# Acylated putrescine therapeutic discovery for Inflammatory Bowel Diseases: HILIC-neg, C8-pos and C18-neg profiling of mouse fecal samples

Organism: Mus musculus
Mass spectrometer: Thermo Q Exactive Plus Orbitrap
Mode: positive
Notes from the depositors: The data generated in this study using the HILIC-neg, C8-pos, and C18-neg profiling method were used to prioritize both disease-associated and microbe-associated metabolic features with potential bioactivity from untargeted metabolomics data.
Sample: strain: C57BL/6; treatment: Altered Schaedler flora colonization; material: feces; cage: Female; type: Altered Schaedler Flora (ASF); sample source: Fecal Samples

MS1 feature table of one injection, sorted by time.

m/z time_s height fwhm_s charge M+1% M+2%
803.261 503 4.1e5 9 - - -
781.574 503 3.5e5 3 - - -
521.513 503 3.1e5 4 - - -
666.243 503 2.2e5 6 - - -
654.986 504 3.8e5 7 - - -
866.969 504 2.8e5 5 3 89 -
596.700 504 2.5e5 6 - - -
724.525 504 1.9e5 4 - - -
788.585 504 5.8e5 7 - - -
654.735 504 4.9e5 7 2 50 -
789.254 504 4.6e5 9 - - -
665.742 504 4.5e5 7 - - -
493.422 504 5.5e5 3 1 42 -
584.502 504 6.8e5 4 1 45 -
796.593 504 3.6e5 4 1 42 -
606.543 504 2.5e5 4 1 39 -
801.549 505 9.9e5 3 1 49 14
562.520 505 9.1e5 5 1 45 -
788.920 505 6.5e5 9 - - -
596.199 505 5.6e5 8 - - -
702.265 505 2.1e5 7 - - -
705.591 505 9.7e5 4 1 45 11
279.232 505 4.6e5 7 - - -
596.449 505 4.0e5 9 - - -
654.484 505 3.8e5 8 - - -
488.468 505 2.8e5 4 1 32 -
552.431 505 2.8e5 10 1 51 -
583.452 505 1.8e5 7 - - -
774.913 505 3.4e5 7 - - -
965.617 505 1.9e5 4 1 63 -
866.635 505 1.8e5 5 - - -
551.504 505 3.3e5 5 - - -
643.477 506 4.0e5 7 - - -
595.948 506 4.0e5 8 1 28 -
585.693 506 2.4e5 6 - - -
611.464 506 2.2e5 5 - - -
720.554 506 9.6e5 5 1 46 -
773.910 506 5.8e5 9 - - -
643.728 506 5.4e5 8 2 55 -
838.286 506 2.1e5 9 - - -
